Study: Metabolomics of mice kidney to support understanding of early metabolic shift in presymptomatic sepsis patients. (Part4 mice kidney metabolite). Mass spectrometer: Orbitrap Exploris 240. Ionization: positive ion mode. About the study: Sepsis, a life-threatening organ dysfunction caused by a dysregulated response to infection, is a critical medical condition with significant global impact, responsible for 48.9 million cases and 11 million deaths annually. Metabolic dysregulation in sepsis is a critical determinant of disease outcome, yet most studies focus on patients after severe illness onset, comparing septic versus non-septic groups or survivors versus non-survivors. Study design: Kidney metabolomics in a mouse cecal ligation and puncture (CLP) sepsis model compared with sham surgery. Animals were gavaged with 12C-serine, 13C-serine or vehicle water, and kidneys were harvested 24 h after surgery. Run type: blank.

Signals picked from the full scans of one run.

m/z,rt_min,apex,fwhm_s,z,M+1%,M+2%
234.178,5.82,3.3e5,3,2,25,-
193.138,5.82,3.0e5,2,-,-,-
467.348,5.82,2.1e5,2,-,-,-
91.039,5.82,5.6e4,4,-,-,-
202.107,5.82,5.1e4,5,-,-,-
206.139,5.83,1.6e5,5,-,-,-
196.170,5.83,1.2e5,108,-,-,-
441.332,5.83,8.9e4,3,-,-,-
228.121,5.83,3.3e4,4,-,-,-
181.072,5.85,1.2e5,5,-,-,-
165.112,5.85,6.7e4,7,-,-,-
181.987,5.85,4.0e4,76,-,-,-
115.039,5.87,6.7e4,3,-,-,-
252.109,5.88,1.6e5,4,-,-,-
362.759,5.88,1.4e5,3,-,-,-
157.083,5.89,1.2e5,7,-,-,-
312.181,5.89,4.3e4,3,-,-,-
269.160,5.90,3.4e5,4,1,12,-
583.395,5.90,8.3e4,3,-,-,-
152.128,5.90,3.5e4,4,-,-,-
270.155,5.92,1.9e5,3,-,-,-
300.199,5.92,1.8e5,3,-,-,-
292.201,5.92,1.8e5,3,-,-,-
375.767,5.92,1.1e5,3,-,-,-
235.118,5.92,6.6e4,4,-,-,-
255.207,5.92,5.8e4,4,-,-,-
275.110,5.92,5.0e4,3,-,-,-
103.039,5.92,3.8e4,3,-,-,-
159.102,5.93,3.4e5,4,-,-,-
258.170,5.93,2.5e5,3,-,-,-
293.191,5.93,1.9e5,3,-,-,-
152.071,5.93,1.2e5,4,-,-,-
275.139,5.93,6.0e4,8,-,-,-
199.094,5.93,4.0e4,4,-,-,-
110.060,5.93,3.3e4,37,-,-,-
264.188,5.94,3.4e5,3,-,-,-
95.060,5.94,4.5e4,9,-,-,-
236.128,5.94,4.1e4,78,-,-,-
526.361,5.95,4.4e5,4,1,35,-
344.228,5.95,3.8e5,3,-,-,-
351.912,5.95,1.2e5,4,-,-,-
142.086,5.95,6.9e4,11,-,-,-
363.790,5.95,4.3e4,61,-,-,-
517.778,5.96,3.8e4,51,-,-,-
165.112,5.98,1.9e5,4,-,-,-
103.075,5.98,8.8e4,4,-,-,-
199.108,5.98,6.3e4,4,-,-,-
265.889,5.98,3.7e4,69,-,-,-
183.149,5.99,1.5e5,4,-,-,-
253.163,5.99,4.1e4,5,-,-,-
261.131,6.00,2.5e5,3,-,-,-
177.112,6.00,2.2e5,3,-,-,-
114.066,6.00,1.0e5,6,-,-,-
362.759,6.01,2.5e5,3,2,48,-
229.118,6.01,2.5e5,4,-,-,-
242.175,6.01,9.9e4,3,-,-,-
186.112,6.01,8.3e4,4,-,-,-
168.102,6.01,5.4e4,4,-,-,-
195.113,6.01,5.3e4,4,-,-,-
183.113,6.01,4.7e4,4,-,-,-
526.863,6.02,2.9e5,4,-,-,-
375.767,6.02,1.9e5,3,2,52,-
263.684,6.02,7.9e4,6,-,-,-
263.935,6.02,5.6e4,4,-,-,-
142.159,6.03,2.0e5,2,-,-,-
269.197,6.03,5.6e4,4,-,-,-
352.246,6.03,3.8e4,6,-,-,-
313.186,6.05,3.9e5,4,1,15,-
330.212,6.05,1.7e5,4,-,-,-
208.133,6.05,1.4e5,7,1,20,-
292.201,6.06,2.7e5,3,-,-,-
347.145,6.06,1.4e5,4,-,-,-
168.138,6.06,7.9e4,10,-,-,-
171.115,6.07,9.2e4,3,-,-,-
157.083,6.08,2.8e5,6,-,-,-
434.780,6.08,9.9e4,3,2,57,-
152.128,6.08,7.2e4,8,-,-,-
328.160,6.09,1.5e5,3,-,-,-
66.600,6.09,6.4e4,3,-,-,-
388.254,6.11,3.0e5,3,-,-,-
223.117,6.11,2.5e5,19,-,-,-
241.264,6.11,1.2e5,3,-,-,-
336.568,6.11,7.7e4,4,3,81,-
504.349,6.11,5.2e4,3,-,-,-
240.144,6.11,4.5e4,3,-,-,-
148.973,6.11,4.1e4,80,-,-,-
178.086,6.11,3.6e4,3,-,-,-
222.149,6.12,3.8e5,3,1,16,-
135.102,6.12,3.7e5,8,1,7,-
113.096,6.12,3.5e5,5,1,9,-
158.118,6.12,2.9e5,5,1,8,-
117.091,6.12,2.4e5,8,-,-,-
203.139,6.12,1.6e5,5,-,-,-
177.112,6.12,1.5e5,4,-,-,-
203.091,6.12,1.2e5,3,-,-,-
219.123,6.12,6.6e4,5,-,-,-
286.186,6.12,5.4e4,3,-,-,-
237.133,6.12,3.3e4,5,-,-,-
313.186,6.13,3.6e5,3,-,-,-
241.095,6.13,9.1e4,5,-,-,-
125.107,6.13,5.7e4,8,-,-,-
314.181,6.14,6.0e5,3,-,-,-
297.154,6.14,4.9e5,3,-,-,-
334.479,6.14,9.4e4,7,2,35,-
205.097,6.15,3.9e5,3,-,-,-
445.636,6.15,2.8e5,7,3,97,-
282.170,6.15,2.5e5,3,-,-,-
184.144,6.15,1.1e5,5,-,-,-
187.144,6.15,1.1e5,3,-,-,-
334.730,6.15,9.9e4,7,-,-,-
405.777,6.15,8.5e4,3,-,-,-
454.768,6.15,3.3e4,7,-,-,-
103.039,6.15,3.2e4,4,-,-,-
179.128,6.16,1.5e5,3,-,-,-
667.951,6.16,1.0e5,7,2,89,-
227.089,6.16,7.9e4,7,-,-,-
161.117,6.16,5.2e4,4,-,-,-
124.039,6.16,4.1e4,76,-,-,-
259.116,6.16,3.8e4,8,-,-,-
201.110,6.16,3.7e4,5,-,-,-
300.290,6.16,3.4e4,72,-,-,-
177.076,6.17,1.3e5,3,-,-,-
96.159,6.17,3.6e4,7,-,-,-
139.123,6.17,3.5e4,7,-,-,-
576.369,6.17,3.2e4,5,-,-,-
209.138,6.18,4.3e5,3,-,-,-
433.791,6.18,9.1e4,4,2,69,-
181.072,6.18,3.5e4,3,-,-,-
517.356,6.20,6.7e4,5,-,-,-
231.121,6.20,5.4e4,5,-,-,-
160.133,6.20,5.1e4,3,-,-,-
98.060,6.20,3.4e4,76,-,-,-
185.115,6.21,2.2e5,3,-,-,-
171.115,6.21,2.2e5,3,-,-,-
109.101,6.21,1.6e5,3,-,-,-
130.086,6.21,1.2e5,189,-,-,-
305.157,6.21,1.2e5,2,-,-,-
127.112,6.21,6.0e4,3,-,-,-
430.961,6.21,5.0e4,5,3,82,-
141.000,6.21,4.6e4,80,-,-,-
374.239,6.22,3.1e5,4,1,16,-
432.280,6.22,1.9e5,3,-,-,-
357.212,6.22,1.6e5,4,-,-,-
73.065,6.22,1.5e5,3,-,-,-
114.066,6.22,1.2e5,23,-,-,-
66.600,6.22,8.5e4,3,-,-,-
67.054,6.22,5.1e4,10,-,-,-
173.079,6.22,4.9e4,13,-,-,-
190.107,6.22,4.7e4,3,-,-,-
264.159,6.24,3.3e4,4,-,-,-
80.049,6.25,4.8e5,98,-,-,-
372.187,6.25,3.4e5,3,-,-,-
170.117,6.25,1.1e5,3,-,-,-
233.102,6.25,3.5e4,5,-,-,-
187.144,6.26,1.7e5,3,-,-,-
226.144,6.26,3.8e4,3,-,-,-
127.039,6.26,3.2e4,17,-,-,-
209.138,6.28,4.0e5,3,-,-,-
157.086,6.28,1.1e5,5,-,-,-
175.096,6.29,5.9e4,6,-,-,-
211.144,6.29,4.7e4,4,-,-,-
322.212,6.29,3.9e4,4,-,-,-
330.212,6.30,2.4e5,3,-,-,-
360.238,6.30,7.2e4,3,-,-,-
248.149,6.30,5.7e4,3,-,-,-
122.096,6.30,5.6e4,6,-,-,-
263.149,6.30,5.5e4,4,-,-,-
294.861,6.31,5.8e5,3,3,55,-
227.175,6.31,3.4e5,5,1,12,-
341.181,6.31,1.5e5,3,-,-,-
231.170,6.31,9.1e4,3,-,-,-
215.093,6.31,8.6e4,191,-,-,-
882.569,6.31,7.8e4,3,1,54,-
405.273,6.31,5.5e4,3,-,-,-
233.175,6.31,5.0e4,81,-,-,-
169.086,6.32,3.2e5,4,-,-,-
344.207,6.32,1.5e5,3,-,-,-
199.144,6.32,1.4e5,3,-,-,-
204.123,6.32,1.2e5,3,-,-,-
109.065,6.32,1.0e5,6,-,-,-
540.363,6.32,7.0e4,6,-,-,-
183.102,6.33,4.2e5,6,1,11,-
388.233,6.33,1.4e5,3,-,-,-
284.170,6.33,1.3e5,3,-,-,-
152.020,6.33,1.1e5,3,-,-,-
267.144,6.33,1.0e5,3,-,-,-
266.148,6.33,9.8e4,3,-,-,-
278.186,6.35,5.4e5,3,2,29,-
239.137,6.35,2.9e5,3,-,-,-
172.133,6.35,1.8e5,4,-,-,-
223.094,6.35,1.0e5,31,-,-,-
298.201,6.35,9.2e4,2,-,-,-
211.094,6.35,7.9e4,52,-,-,-
401.239,6.35,5.6e4,4,-,-,-
112.112,6.35,5.3e4,4,-,-,-
252.166,6.36,4.8e5,3,2,31,-
418.265,6.36,2.6e5,4,1,22,-
156.138,6.36,1.1e5,3,-,-,-
540.029,6.36,4.7e4,8,-,-,-
157.083,6.36,3.7e4,32,-,-,-
